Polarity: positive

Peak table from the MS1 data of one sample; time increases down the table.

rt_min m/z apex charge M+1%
13.63 1019.463 4.1e1 1 49
13.63 1024.446 3.1e1 - -
13.63 543.189 2.7e1 - -
13.63 712.206 2.6e1 - -
13.63 1504.715 2.3e1 1 91
13.63 1043.433 2.3e1 - -
13.63 291.105 2.1e1 - -
13.63 1025.468 2.1e1 - -
13.64 512.730 2.3e1 - -
13.64 539.691 2.2e1 - -
13.65 484.275 5.3e1 - -
13.65 673.439 3.3e1 - -
13.65 270.596 3.3e1 - -
13.65 263.235 2.1e1 - -
13.65 780.313 2.0e1 - -
13.66 538.195 3.2e1 - -
13.66 580.209 2.3e1 - -
13.67 967.534 5.6e1 - -
13.67 467.266 4.0e1 - -
13.67 291.110 2.3e1 - -
13.69 691.421 3.9e1 - -
13.70 691.429 3.5e1 - -
13.70 457.234 3.3e1 - -
13.70 140.993 2.8e1 - -
13.72 291.607 2.3e1 - -
13.72 521.235 2.1e1 - -
13.72 704.498 2.0e1 - -
13.73 277.220 3.5e1 - -
13.73 895.467 2.1e1 - -
13.74 376.319 3.8e1 - -
13.74 538.186 2.4e1 - -
13.75 966.550 2.8e1 - -
13.76 417.241 6.7e1 - -
13.76 141.985 3.5e1 - -
13.78 302.981 5.2e1 - -
13.78 243.885 3.4e1 - -
13.78 263.239 4.2e1 - -
13.81 545.391 2.0e1 - -
13.83 263.235 2.8e1 - -
13.86 100.012 2.2e1 - -
13.87 840.513 2.1e1 - -
13.89 337.269 4.9e1 - -
13.89 141.985 3.7e1 - -
13.91 186.978 3.6e1 - -
13.92 465.266 2.4e1 - -
13.93 111.520 5.7e1 - -
13.95 243.887 4.1e1 - -
13.95 140.998 3.4e1 - -
13.95 113.967 2.1e1 - -
13.96 139.989 8.8e1 - -
13.97 186.983 2.7e1 - -
13.99 184.986 6.5e1 - -
13.99 223.994 2.0e1 - -
14.00 145.956 2.9e1 - -
14.00 617.416 2.9e1 - -
14.00 140.995 3.7e1 - -
14.00 600.417 3.2e1 - -
14.01 550.389 3.0e1 - -
14.01 241.885 2.3e1 - -
14.02 241.890 1.9e1 - -
14.03 141.981 4.4e1 - -
14.05 143.961 5.7e1 - -
14.06 311.260 2.8e1 - -
14.07 186.979 4.2e1 - -
14.07 115.964 3.0e1 - -
14.07 356.285 2.8e1 - -
14.07 457.228 2.1e1 - -
14.07 411.203 1.9e1 - -
14.08 338.282 3.3e1 - -
14.08 145.957 2.3e1 - -
14.09 184.988 5.7e1 - -
14.10 355.284 7.5e1 - -
14.11 243.884 4.6e1 - -
14.11 452.400 3.1e1 - -
14.11 245.878 2.3e1 - -
14.11 599.418 2.5e1 - -
14.13 839.495 3.1e1 - -
14.13 397.378 2.2e1 - -
14.13 243.213 2.1e1 - -
14.15 261.224 5.7e1 - -
14.15 243.887 4.2e1 - -
14.15 113.015 3.4e1 - -
14.15 309.107 2.4e1 - -
14.15 435.074 2.2e1 - -
14.16 333.154 4.7e1 - -
14.16 610.368 2.5e1 - -
14.18 839.513 3.8e1 - -
14.18 840.494 2.2e1 - -
14.19 417.243 2.6e1 - -
14.20 833.303 2.8e1 - -
14.20 182.964 2.1e1 - -
14.21 726.403 3.8e1 - -
14.22 273.081 6.1e1 - -
14.22 806.393 5.9e1 - -
14.22 764.394 5.6e1 - -
14.22 831.296 5.5e1 - -
14.22 811.531 5.0e1 1 71
14.22 731.458 4.2e1 - -
14.22 768.888 2.5e1 - -
14.22 569.337 2.4e1 - -
